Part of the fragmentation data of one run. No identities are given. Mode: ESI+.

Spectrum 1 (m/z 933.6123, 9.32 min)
# peak_mz, Intensity
184.071, 60
239.235, 51
243.212, 45
261.220, 381
262.223, 52
313.273, 999
314.275, 200
335.258, 789
336.257, 204
337.265, 47
353.265, 51
573.487, 238
574.493, 108
591.502, 344
592.501, 132

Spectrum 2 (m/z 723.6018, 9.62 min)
# peak_mz, Intensity
184.074, 30
313.273, 103
314.275, 33
551.502, 78
552.517, 15
597.484, 47
598.491, 17
622.488, 11
687.502, 12
721.477, 12
723.600, 999

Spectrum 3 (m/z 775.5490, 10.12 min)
# peak_mz, Intensity
146.982, 282
184.073, 999
185.076, 106
575.502, 152
597.486, 289
598.493, 40
631.565, 260
632.568, 132
633.580, 43
721.478, 281

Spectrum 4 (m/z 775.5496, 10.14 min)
# peak_mz, Intensity
146.981, 266
184.072, 999
185.075, 83
575.508, 109
597.485, 229
631.566, 147
632.569, 95
721.479, 251

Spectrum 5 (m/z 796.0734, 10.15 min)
# peak_mz, Intensity
146.981, 137
184.073, 999
185.076, 40
502.327, 97
503.330, 42
504.345, 66
601.521, 44
623.501, 87
747.496, 74
784.588, 82
785.586, 49

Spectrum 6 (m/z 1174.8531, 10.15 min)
# peak_mz, Intensity
146.981, 80
184.073, 999
185.075, 57
623.503, 57
721.478, 93
747.496, 128
748.496, 69
758.571, 195
759.570, 97
780.552, 265
781.554, 95
782.559, 42
784.586, 313
785.591, 155
786.586, 50
806.570, 428
807.569, 198
808.574, 74

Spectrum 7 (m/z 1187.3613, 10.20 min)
# peak_mz, Intensity
146.980, 87
184.073, 999
185.076, 77
623.496, 94
624.509, 56
747.492, 192
748.498, 96
780.549, 41
784.588, 423
785.589, 236
786.594, 100
806.571, 707
807.571, 346
808.578, 89

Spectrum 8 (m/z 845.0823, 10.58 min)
# peak_mz, Intensity
157.106, 24
175.127, 30
184.073, 136
331.217, 20
447.287, 21
505.332, 27
563.372, 22
577.514, 23
621.421, 40
679.461, 35
680.461, 21
796.557, 23
843.506, 96
843.563, 125
845.084, 999

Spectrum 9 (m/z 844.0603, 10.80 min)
# peak_mz, Intensity
87.046, 24
184.071, 72
243.215, 26
417.247, 27
475.288, 22
591.374, 47
603.531, 32
649.422, 22
707.449, 45
765.507, 25
820.559, 32
823.540, 21
841.079, 27
841.574, 30
844.057, 999

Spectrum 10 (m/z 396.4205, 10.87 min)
# peak_mz, Intensity
172.171, 120
396.421, 999

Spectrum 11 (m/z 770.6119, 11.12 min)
# peak_mz, Intensity
184.072, 508
233.226, 47
245.227, 80
250.252, 54
262.252, 999
263.255, 182
264.263, 53
280.263, 111
328.320, 57
560.536, 70
572.538, 274
573.542, 151
574.555, 88
590.550, 208
591.558, 74
752.605, 83
753.606, 97

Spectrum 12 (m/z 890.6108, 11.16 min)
# peak_mz, Intensity
87.045, 731
99.082, 411
115.075, 352
117.090, 812
157.126, 433
184.073, 345
359.199, 324
417.245, 750
475.286, 999
533.327, 666
575.504, 878
591.376, 510
599.504, 965
600.505, 330
649.411, 591
650.430, 358
887.544, 339
888.535, 445

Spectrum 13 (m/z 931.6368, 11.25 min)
# peak_mz, Intensity
99.081, 19
115.076, 31
117.090, 40
157.124, 22
186.128, 20
337.267, 26
533.320, 32
563.381, 33
601.513, 30
617.522, 20
619.531, 23
649.412, 24
765.485, 23
853.581, 31
928.123, 20
928.665, 20
929.663, 27
931.637, 999

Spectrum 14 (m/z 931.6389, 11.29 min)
# peak_mz, Intensity
87.043, 50
99.079, 33
200.118, 23
258.157, 21
263.232, 21
337.281, 21
355.171, 55
357.169, 24
475.284, 28
591.371, 37
601.517, 29
602.523, 28
649.410, 29
765.489, 21
823.548, 32
881.580, 41
929.654, 24
931.630, 999

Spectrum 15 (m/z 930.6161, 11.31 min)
# peak_mz, Intensity
157.122, 19
233.176, 19
337.270, 38
417.244, 27
475.288, 54
533.326, 30
591.380, 24
601.521, 39
602.523, 28
619.538, 24
649.422, 25
707.453, 27
765.494, 22
766.492, 26
823.535, 23
928.132, 26
928.650, 28
930.615, 999

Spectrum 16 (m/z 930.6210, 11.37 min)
# peak_mz, Intensity
337.270, 52
355.177, 83
357.176, 52
475.282, 52
575.492, 43
591.369, 69
601.518, 154
617.535, 42
619.527, 52
765.506, 57
930.621, 999

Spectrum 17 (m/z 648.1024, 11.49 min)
# peak_mz, Intensity
647.426, 198
647.762, 177
648.105, 999
648.441, 703

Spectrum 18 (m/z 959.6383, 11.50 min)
# peak_mz, Intensity
87.043, 35
117.092, 27
175.133, 49
475.292, 51
591.380, 29
649.410, 60
650.411, 29
707.452, 27
765.516, 28
823.533, 27
853.596, 29
957.672, 46
959.638, 999

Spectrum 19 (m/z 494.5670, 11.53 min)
# peak_mz, Intensity
491.296, 52
494.565, 999

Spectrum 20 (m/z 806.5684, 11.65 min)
# peak_mz, Intensity
146.983, 462
164.990, 65
523.328, 178
601.520, 160
602.532, 67
623.506, 421
624.501, 152
625.499, 65
639.495, 52
747.494, 314
748.496, 223
749.508, 94
806.574, 999

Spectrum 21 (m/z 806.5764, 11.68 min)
# peak_mz, Intensity
146.982, 227
265.248, 27
339.299, 28
467.263, 27
523.323, 154
524.330, 49
601.522, 73
623.503, 180
624.499, 94
747.493, 161
748.494, 79
749.480, 28
749.517, 34
806.580, 999

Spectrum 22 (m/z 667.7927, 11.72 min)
# peak_mz, Intensity
665.527, 64
667.788, 999

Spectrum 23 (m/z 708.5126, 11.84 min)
# peak_mz, Intensity
439.203, 110
495.266, 598
496.270, 206
551.330, 810
552.333, 326
553.337, 57
607.392, 999
608.394, 413
609.395, 65
663.455, 857
664.457, 401
665.465, 71

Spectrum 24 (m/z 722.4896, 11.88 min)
# peak_mz, Intensity
148.999, 82
439.203, 53
495.270, 270
496.274, 134
551.329, 410
552.330, 154
577.516, 59
578.521, 133
599.507, 175
601.522, 72
607.391, 320
608.388, 162
623.516, 50
663.453, 280
664.458, 144
685.436, 999
686.438, 307

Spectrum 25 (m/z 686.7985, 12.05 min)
# peak_mz, Intensity
389.258, 89
615.492, 143
686.798, 999

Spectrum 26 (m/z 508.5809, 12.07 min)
# peak_mz, Intensity
256.263, 58
256.301, 15
284.296, 37
508.577, 999

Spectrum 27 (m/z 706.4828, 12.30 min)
# peak_mz, Intensity
692.662, 73
706.483, 999

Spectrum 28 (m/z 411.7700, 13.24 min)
# peak_mz, Intensity
86.097, 108
124.998, 102
154.942, 55
163.016, 189
184.073, 76
190.961, 62
216.980, 102
228.977, 97
319.191, 89
320.199, 55
321.209, 91
337.205, 999
338.209, 172
339.220, 609
340.223, 157
355.214, 160
357.231, 239
358.230, 52

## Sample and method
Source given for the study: food metagenome
Mass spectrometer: maXis
Material: organic rolled oats
Data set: GFOP - subsets - Qemistree
Repository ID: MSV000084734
